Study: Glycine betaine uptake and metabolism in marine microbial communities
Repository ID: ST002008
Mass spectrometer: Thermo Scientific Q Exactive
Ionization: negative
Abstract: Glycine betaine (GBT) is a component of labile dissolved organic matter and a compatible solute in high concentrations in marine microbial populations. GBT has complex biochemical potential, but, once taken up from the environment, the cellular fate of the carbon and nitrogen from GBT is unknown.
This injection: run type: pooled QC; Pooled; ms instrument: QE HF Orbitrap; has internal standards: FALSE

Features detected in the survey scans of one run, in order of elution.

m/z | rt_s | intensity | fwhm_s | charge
89.0232 | 816 | 1.0e5 | 8 | -
189.0775 | 817 | 2.1e5 | 14 | -
367.0358 | 817 | 1.2e5 | 8 | -
90.0085 | 819 | 2.9e5 | 6 | -
72.9918 | 819 | 1.2e5 | 8 | -
213.0726 | 821 | 1.6e5 | 9 | -
149.0082 | 821 | 1.3e5 | 17 | -
116.9273 | 822 | 5.4e5 | 12 | -
176.9318 | 822 | 2.9e5 | 12 | -
112.9980 | 822 | 1.6e5 | 28 | -
60.8695 | 823 | 7.9e5 | 7 | -
60.9672 | 823 | 7.0e5 | 5 | -
238.8786 | 823 | 2.0e5 | 8 | -
142.9722 | 823 | 1.9e5 | 8 | -
131.0352 | 826 | 7.8e5 | 8 | -
130.0399 | 826 | 7.5e5 | 8 | -
120.0555 | 826 | 7.0e5 | 19 | -
159.0667 | 826 | 4.5e5 | 16 | -
336.8590 | 826 | 1.6e5 | 7 | -
186.0778 | 827 | 3.3e5 | 9 | -
138.9367 | 828 | 1.8e5 | 7 | -
148.0506 | 830 | 5.6e5 | 9 | -
103.9977 | 830 | 3.6e5 | 34 | -
227.9121 | 830 | 2.9e5 | 28 | -
162.0664 | 830 | 2.8e5 | 9 | -
218.8935 | 830 | 1.6e5 | 16 | -
330.8419 | 830 | 8.4e5 | 14 | -
232.8742 | 830 | 5.6e5 | 17 | -
174.9366 | 830 | 3.6e5 | 26 | -
314.8766 | 832 | 5.1e5 | 12 | -
61.0358 | 832 | 3.3e5 | 80 | -
198.9183 | 832 | 2.7e5 | 8 | -
292.8950 | 832 | 5.4e5 | 10 | -
218.9048 | 832 | 3.1e5 | 15 | -
100.9589 | 832 | 1.9e5 | 18 | -
227.9156 | 833 | 3.9e5 | 10 | -
96.7139 | 834 | 6.1e5 | 12 | -
97.2048 | 834 | 5.9e5 | 12 | -
138.9366 | 834 | 2.6e5 | 14 | -
95.9510 | 835 | 2.2e5 | 9 | -
105.0447 | 836 | 7.2e5 | 13 | -
133.0508 | 836 | 4.9e5 | 10 | -
101.0596 | 836 | 4.0e5 | 52 | -
88.0028 | 836 | 3.2e5 | 19 | -
61.0023 | 838 | 8.0e5 | 6 | -
97.0101 | 839 | 2.8e5 | 5 | -
152.9166 | 841 | 8.1e5 | 22 | -
210.0589 | 842 | 2.0e5 | 54 | -
112.9981 | 842 | 1.6e5 | 8 | -
215.0737 | 842 | 1.6e5 | 9 | -
117.0181 | 843 | 1.7e5 | 14 | -
115.0389 | 843 | 1.6e5 | 125 | -
115.0753 | 846 | 4.6e5 | 210 | -
434.8132 | 846 | 1.8e5 | 8 | -
157.0510 | 847 | 4.7e5 | 3 | -
336.8589 | 847 | 1.8e5 | 9 | -
196.8847 | 849 | 2.2e5 | 8 | -
129.0910 | 849 | 2.1e5 | 18 | -
149.0082 | 851 | 1.8e5 | 6 | -
176.9317 | 852 | 1.9e5 | 8 | -
60.8696 | 854 | 8.0e5 | 15 | -
100.0028 | 855 | 1.1e5 | 10 | -
128.9669 | 855 | 1.0e5 | 9 | -
200.0935 | 855 | 8.6e4 | 7 | -
90.0085 | 856 | 3.9e5 | 9 | -
93.0082 | 856 | 2.9e5 | 18 | -
173.0824 | 856 | 2.4e5 | 17 | -
144.0557 | 856 | 2.1e5 | 14 | -
202.0730 | 856 | 2.0e5 | 7 | -
133.0397 | 856 | 2.0e5 | 8 | -
249.9702 | 856 | 2.0e5 | 74 | -
146.0350 | 856 | 2.0e5 | 6 | -
216.0887 | 856 | 1.9e5 | 20 | -
161.0459 | 856 | 1.8e5 | 5 | -
165.0773 | 856 | 1.6e5 | 7 | -
213.0887 | 856 | 1.4e5 | 11 | -
119.0604 | 856 | 1.1e5 | 7 | -
123.0188 | 856 | 1.0e5 | 7 | -
185.0826 | 856 | 9.6e4 | 7 | -
60.9785 | 857 | 2.7e5 | 12 | -
101.0344 | 857 | 1.2e5 | 10 | -
187.0618 | 858 | 2.4e5 | 6 | -
184.0621 | 858 | 1.6e5 | 9 | -
191.0933 | 858 | 1.5e5 | 6 | -
225.0891 | 858 | 1.1e5 | 6 | -
118.0400 | 859 | 5.3e5 | 10 | -
130.0400 | 859 | 5.0e5 | 9 | -
210.0782 | 859 | 1.7e5 | 7 | -
242.9039 | 859 | 1.1e5 | 11 | -
131.0353 | 860 | 6.1e5 | 10 | -
82.0286 | 860 | 5.1e5 | 19 | -
123.0553 | 860 | 5.0e5 | 11 | -
65.9972 | 860 | 2.6e5 | 15 | -
134.0713 | 860 | 1.5e5 | 13 | -
164.0457 | 860 | 1.5e5 | 13 | -
133.0590 | 860 | 1.4e5 | 9 | -
105.9348 | 860 | 1.1e5 | 6 | -
76.9687 | 861 | 1.9e5 | 6 | -
228.0890 | 861 | 1.2e5 | 18 | -
96.0079 | 861 | 1.1e5 | 11 | -
140.0456 | 861 | 1.0e5 | 9 | -
80.0105 | 862 | 2.2e5 | 21 | -
112.9980 | 862 | 1.5e5 | 12 | -
123.9009 | 862 | 1.3e5 | 27 | -
61.0027 | 863 | 3.8e5 | 16 | -
178.0616 | 864 | 1.0e5 | 11 | -
61.0098 | 865 | 1.4e5 | 10 | -
61.0270 | 866 | 2.9e5 | 20 | -
137.0346 | 866 | 1.8e5 | 15 | -
166.0614 | 866 | 1.6e5 | 17 | -
188.0570 | 866 | 9.4e4 | 7 | -
124.0505 | 867 | 3.4e5 | 13 | -
100.9844 | 868 | 4.0e5 | 34 | -
210.0781 | 868 | 1.7e5 | 17 | -
111.0188 | 868 | 1.5e5 | 26 | -
61.1144 | 869 | 8.8e5 | 16 | -
118.0399 | 870 | 7.3e5 | 6 | -
110.0429 | 870 | 1.9e5 | 20 | -
61.0367 | 871 | 1.4e5 | 15 | -
112.9980 | 873 | 1.1e5 | 8 | -
162.9592 | 873 | 1.1e5 | 7 | -
61.0039 | 874 | 3.5e5 | 5 | -
213.0724 | 874 | 1.7e5 | 23 | -
157.0115 | 874 | 1.1e5 | 14 | -
60.8696 | 875 | 7.9e5 | 5 | -
61.0024 | 875 | 6.7e5 | 5 | -
114.9351 | 875 | 2.1e5 | 43 | -
240.8705 | 875 | 1.3e5 | 18 | -
113.0345 | 875 | 1.5e5 | 8 | -
117.0183 | 877 | 1.4e5 | 28 | -
158.0463 | 877 | 1.4e5 | 11 | -
191.0934 | 877 | 1.3e5 | 7 | -
89.0231 | 877 | 1.2e5 | 14 | -
227.9105 | 878 | 1.7e5 | 14 | -
133.0508 | 878 | 4.9e5 | 10 | -
184.0621 | 878 | 1.7e5 | 10 | -
225.0889 | 878 | 1.7e5 | 9 | -
174.0664 | 878 | 1.6e5 | 7 | -
156.0558 | 878 | 1.4e5 | 7 | -
94.0285 | 878 | 1.3e5 | 17 | -
140.9645 | 879 | 3.1e5 | 75 | -
61.0074 | 879 | 2.5e5 | 45 | -
162.0777 | 879 | 1.5e5 | 7 | -
100.0028 | 879 | 1.2e5 | 11 | -
60.9567 | 880 | 3.5e5 | 23 | -
76.9687 | 880 | 1.4e5 | 10 | -
68.0129 | 881 | 9.0e5 | 5 | -
82.0286 | 881 | 8.0e5 | 4 | -
82.0398 | 881 | 6.9e5 | 5 | -
95.0238 | 881 | 6.2e5 | 4 | -
111.0552 | 881 | 5.1e5 | 4 | -
110.0347 | 881 | 4.6e5 | 5 | -
108.0191 | 881 | 4.4e5 | 4 | -
124.0505 | 881 | 4.3e5 | 21 | -
138.0662 | 881 | 4.2e5 | 4 | -
125.0345 | 881 | 3.8e5 | 20 | -
114.0184 | 881 | 3.2e5 | 7 | -
99.0188 | 881 | 3.2e5 | 5 | -
111.0188 | 881 | 2.5e5 | 12 | -
160.0620 | 881 | 1.1e5 | 7 | -
148.0506 | 882 | 7.2e5 | 11 | -
161.0824 | 882 | 1.3e5 | 7 | -
105.0446 | 885 | 8.7e5 | 13 | -
93.0082 | 885 | 3.5e5 | 20 | -
272.9242 | 885 | 1.0e5 | 9 | -
122.9664 | 885 | 8.7e4 | 9 | -
67.0289 | 886 | 2.6e5 | 20 | -
100.0392 | 886 | 1.9e5 | 15 | -
80.9155 | 886 | 1.1e5 | 9 | -
205.0725 | 886 | 9.3e4 | 6 | -
101.0232 | 886 | 9.0e4 | 9 | -
108.0385 | 887 | 1.2e5 | 12 | -
112.9980 | 887 | 1.2e5 | 8 | -
137.0346 | 888 | 2.5e5 | 15 | -
65.9972 | 888 | 2.4e5 | 12 | -
115.0137 | 888 | 8.7e4 | 10 | -
60.8695 | 889 | 7.1e5 | 6 | -
166.0534 | 889 | 1.7e5 | 36 | -
92.0493 | 889 | 1.6e5 | 51 | -
66.0085 | 890 | 7.1e5 | 18 | -
173.0824 | 890 | 2.6e5 | 24 | -
119.0239 | 890 | 2.3e5 | 35 | -
134.0713 | 890 | 1.7e5 | 16 | -
183.0668 | 890 | 1.7e5 | 11 | -
104.0242 | 890 | 1.6e5 | 10 | -
123.0188 | 890 | 1.2e5 | 7 | -
203.0933 | 890 | 1.2e5 | 6 | -
63.9994 | 891 | 1.6e5 | 10 | -
105.9347 | 891 | 1.4e5 | 12 | -
136.0505 | 892 | 8.2e5 | 10 | -
107.0239 | 892 | 4.4e5 | 14 | -
147.0666 | 892 | 4.3e5 | 26 | -
177.0775 | 892 | 3.0e5 | 9 | -
205.1592 | 892 | 2.0e5 | 22 | -
152.0456 | 892 | 1.9e5 | 43 | -
96.0079 | 892 | 1.5e5 | 9 | -
213.0889 | 892 | 1.5e5 | 10 | -
72.0078 | 893 | 2.0e5 | 54 | -
94.0034 | 893 | 1.7e5 | 10 | -
138.0298 | 893 | 1.4e5 | 18 | -
101.0344 | 893 | 1.1e5 | 16 | -
188.0570 | 893 | 1.0e5 | 15 | -
227.9138 | 895 | 2.4e5 | 59 | -
141.0003 | 895 | 7.8e4 | 5 | -
61.0072 | 896 | 2.1e5 | 12 | -
60.9786 | 896 | 1.9e5 | 14 | -
150.0299 | 896 | 1.6e5 | 18 | -
150.0663 | 897 | 5.3e5 | 22 | -
186.0778 | 897 | 4.9e5 | 27 | -
61.0087 | 897 | 1.8e5 | 9 | -
171.0668 | 897 | 9.2e5 | 8 | -
130.0399 | 897 | 9.0e5 | 5 | -
134.0349 | 897 | 8.7e5 | 6 | -
118.0399 | 897 | 8.0e5 | 4 | -
163.0616 | 897 | 8.0e5 | 15 | -
157.0510 | 897 | 7.7e5 | 5 | -
159.0667 | 897 | 7.0e5 | 5 | -
133.0508 | 897 | 6.5e5 | 5 | -
175.0617 | 897 | 5.5e5 | 19 | -
90.0085 | 897 | 4.8e5 | 11 | -
189.0774 | 897 | 4.7e5 | 5 | -
172.0620 | 897 | 4.6e5 | 6 | -
187.0618 | 897 | 4.5e5 | 4 | -
162.0665 | 897 | 4.1e5 | 6 | -
121.0396 | 897 | 3.7e5 | 27 | -
149.0459 | 897 | 3.5e5 | 5 | -
116.0243 | 897 | 3.4e5 | 10 | -
144.0557 | 897 | 3.1e5 | 33 | -
202.0729 | 897 | 2.9e5 | 13 | -
216.0886 | 897 | 2.8e5 | 24 | -
173.0460 | 897 | 2.5e5 | 12 | -
135.0553 | 897 | 2.5e5 | 27 | -
164.0456 | 897 | 2.3e5 | 13 | -
146.0713 | 897 | 2.3e5 | 25 | -
61.0174 | 898 | 5.2e5 | 12 | -
286.8888 | 899 | 1.1e5 | 9 | -
61.0164 | 900 | 8.2e5 | 6 | -
272.9242 | 900 | 1.3e5 | 8 | -
256.9110 | 900 | 1.2e5 | 13 | -
339.9040 | 902 | 2.4e5 | 25 | -
85.0283 | 902 | 1.0e5 | 14 | -
118.0399 | 903 | 8.9e5 | 13 | -
337.9062 | 904 | 5.2e5 | 14 | -
122.9663 | 904 | 1.1e5 | 10 | -
110.0430 | 906 | 1.0e5 | 7 | -
61.0267 | 907 | 2.9e5 | 55 | -
227.9100 | 908 | 2.1e5 | 18 | -
184.0621 | 908 | 1.4e5 | 10 | -
214.9333 | 908 | 1.4e5 | 50 | -
200.0937 | 909 | 1.3e5 | 5 | -
61.0359 | 910 | 3.0e5 | 55 | -
188.0571 | 910 | 1.5e5 | 10 | -
117.9275 | 911 | 1.6e5 | 23 | -
187.0618 | 912 | 3.7e5 | 9 | -
133.0397 | 912 | 2.3e5 | 30 | -
185.0825 | 912 | 1.9e5 | 26 | -
135.0553 | 912 | 1.9e5 | 27 | -
120.0192 | 912 | 1.6e5 | 13 | -
213.0889 | 912 | 1.5e5 | 10 | -
164.0821 | 912 | 1.4e5 | 9 | -
158.0714 | 912 | 1.3e5 | 10 | -
191.0933 | 912 | 1.3e5 | 10 | -
139.0502 | 912 | 1.2e5 | 8 | -
213.0726 | 913 | 1.7e5 | 20 | -
99.9246 | 913 | 1.5e5 | 16 | -
60.8696 | 913 | 7.7e5 | 23 | -
120.0555 | 914 | 8.0e5 | 15 | -
94.0286 | 914 | 1.5e5 | 20 | -
142.0401 | 914 | 1.0e5 | 8 | -
338.8959 | 914 | 9.2e4 | 6 | -
150.0663 | 915 | 5.8e5 | 16 | -
157.0511 | 915 | 5.4e5 | 5 | -
99.0188 | 915 | 3.4e5 | 4 | -
339.9040 | 916 | 1.5e5 | 6 | -
141.0004 | 916 | 1.2e5 | 11 | -
61.0019 | 917 | 5.6e5 | 6 | -
61.0358 | 918 | 2.8e5 | 13 | -
157.0115 | 918 | 1.2e5 | 10 | -
85.0283 | 918 | 1.0e5 | 17 | -
114.9350 | 919 | 1.3e5 | 15 | -
82.0398 | 920 | 5.9e5 | 9 | -
174.0778 | 920 | 1.7e5 | 24 | -
76.9688 | 920 | 1.4e5 | 6 | -
143.0352 | 920 | 1.3e5 | 15 | -
98.0347 | 920 | 1.1e5 | 13 | -
253.9029 | 920 | 1.1e5 | 4 | -
72.0078 | 921 | 1.8e5 | 52 | -
129.0910 | 921 | 1.6e5 | 12 | -
60.9733 | 921 | 1.6e5 | 12 | -
146.0238 | 921 | 1.0e5 | 10 | -
193.0724 | 922 | 1.7e5 | 11 | -
119.0239 | 923 | 3.2e5 | 23 | -
137.0346 | 923 | 2.9e5 | 13 | -
123.0189 | 923 | 2.4e5 | 35 | -
156.0558 | 923 | 2.4e5 | 12 | -
225.0890 | 923 | 2.3e5 | 24 | -
119.0603 | 923 | 1.9e5 | 21 | -
135.0665 | 923 | 1.9e5 | 13 | -
183.0670 | 923 | 1.9e5 | 6 | -
100.0392 | 923 | 1.7e5 | 46 | -
165.0775 | 923 | 1.6e5 | 17 | -
158.0714 | 923 | 1.5e5 | 12 | -
142.0401 | 923 | 1.4e5 | 12 | -
239.1055 | 923 | 1.1e5 | 17 | -
108.0191 | 925 | 7.4e5 | 8 | -
67.0289 | 925 | 3.4e5 | 13 | -
152.0456 | 925 | 2.8e5 | 30 | -
105.9347 | 925 | 2.3e5 | 4 | -
72.9918 | 925 | 2.1e5 | 25 | -
140.0455 | 925 | 1.8e5 | 27 | -
179.0567 | 925 | 1.2e5 | 10 | -
88.0028 | 926 | 1.4e5 | 42 | -
166.0534 | 927 | 1.4e5 | 30 | -
61.0044 | 928 | 2.1e5 | 12 | -
116.0243 | 929 | 4.4e5 | 4 | -
146.0713 | 929 | 3.7e5 | 5 | -
184.0620 | 929 | 2.8e5 | 7 | -
89.0133 | 929 | 2.7e5 | 25 | -
174.0665 | 929 | 2.6e5 | 12 | -
200.0936 | 929 | 2.5e5 | 17 | -
243.0998 | 929 | 2.0e5 | 11 | -
169.0511 | 929 | 1.6e5 | 12 | -
105.0446 | 930 | 9.3e5 | 12 | -
95.0239 | 930 | 9.1e5 | 5 | -
130.0400 | 930 | 9.0e5 | 5 | -
65.9972 | 930 | 8.9e5 | 9 | -
150.0663 | 930 | 8.0e5 | 3 | -
171.0668 | 930 | 7.9e5 | 5 | -
81.0445 | 930 | 7.8e5 | 4 | -
159.0667 | 930 | 7.6e5 | 5 | -
124.0505 | 930 | 7.6e5 | 4 | -
107.0239 | 930 | 7.6e5 | 5 | -
162.0664 | 930 | 7.4e5 | 4 | -
93.0082 | 930 | 7.4e5 | 4 | -
186.0779 | 930 | 7.3e5 | 4 | -
133.0509 | 930 | 7.3e5 | 5 | -
110.0348 | 930 | 7.2e5 | 4 | -
123.0553 | 930 | 7.1e5 | 12 | -
90.0085 | 930 | 6.8e5 | 5 | -
97.0395 | 930 | 6.4e5 | 4 | -
175.0618 | 930 | 6.3e5 | 5 | -
98.0235 | 930 | 6.0e5 | 46 | -
111.0552 | 930 | 5.9e5 | 9 | -
138.0662 | 930 | 5.7e5 | 13 | -
121.0396 | 930 | 5.5e5 | 4 | -
99.0188 | 930 | 5.3e5 | 12 | -
149.0459 | 930 | 5.2e5 | 4 | -
147.0666 | 930 | 5.1e5 | 12 | -
125.0346 | 930 | 4.8e5 | 6 | -
161.0459 | 930 | 4.6e5 | 10 | -
177.0774 | 930 | 4.5e5 | 8 | -
189.0775 | 930 | 4.4e5 | 5 | -
160.0507 | 930 | 4.1e5 | 13 | -
187.0619 | 930 | 4.1e5 | 7 | -
198.0780 | 930 | 4.0e5 | 4 | -
202.0729 | 930 | 4.0e5 | 4 | -
173.0461 | 930 | 4.0e5 | 10 | -
111.0188 | 930 | 3.8e5 | 10 | -
173.0824 | 930 | 3.5e5 | 14 | -
216.0887 | 930 | 3.5e5 | 13 | -
172.0621 | 930 | 3.4e5 | 6 | -
84.0191 | 930 | 3.1e5 | 10 | -
117.0188 | 930 | 2.9e5 | 12 | -
96.0079 | 930 | 2.8e5 | 17 | -
166.0614 | 930 | 2.8e5 | 14 | -
158.0463 | 930 | 2.7e5 | 15 | -
201.0776 | 930 | 2.7e5 | 16 | -
160.0620 | 930 | 2.6e5 | 11 | -
164.0457 | 930 | 2.5e5 | 3 | -
134.0713 | 930 | 2.5e5 | 20 | -
150.0299 | 930 | 2.5e5 | 24 | -
113.0344 | 930 | 2.4e5 | 16 | -
127.0501 | 930 | 2.3e5 | 8 | -
213.0888 | 930 | 2.3e5 | 6 | -
96.0555 | 930 | 2.3e5 | 30 | -
339.9041 | 930 | 2.1e5 | 50 | -
120.0192 | 930 | 2.1e5 | 7 | -
191.0568 | 930 | 2.0e5 | 27 | -
108.0555 | 930 | 2.0e5 | 19 | -
139.0502 | 930 | 1.9e5 | 18 | -
204.0885 | 930 | 1.8e5 | 11 | -
161.0824 | 930 | 1.7e5 | 28 | -
213.0725 | 930 | 1.6e5 | 23 | -
191.0933 | 930 | 1.6e5 | 7 | -
164.0821 | 930 | 1.5e5 | 5 | -
193.0724 | 930 | 1.5e5 | 7 | -
147.0302 | 930 | 1.3e5 | 15 | -
176.0819 | 930 | 1.2e5 | 11 | -
100.0028 | 930 | 1.1e5 | 19 | -
101.0344 | 931 | 1.6e5 | 14 | -
304.9205 | 931 | 1.2e5 | 27 | -
141.0003 | 931 | 8.5e4 | 9 | -
190.9741 | 932 | 1.3e5 | 7 | -
110.0348 | 935 | 5.1e5 | 6 | -
130.0399 | 935 | 4.6e5 | 10 | -
110.0427 | 935 | 2.0e5 | 8 | -
80.0105 | 935 | 1.8e5 | 53 | -
60.9786 | 937 | 2.5e5 | 30 | -
123.9009 | 937 | 2.2e5 | 8 | -
171.1382 | 937 | 1.9e5 | 29 | -
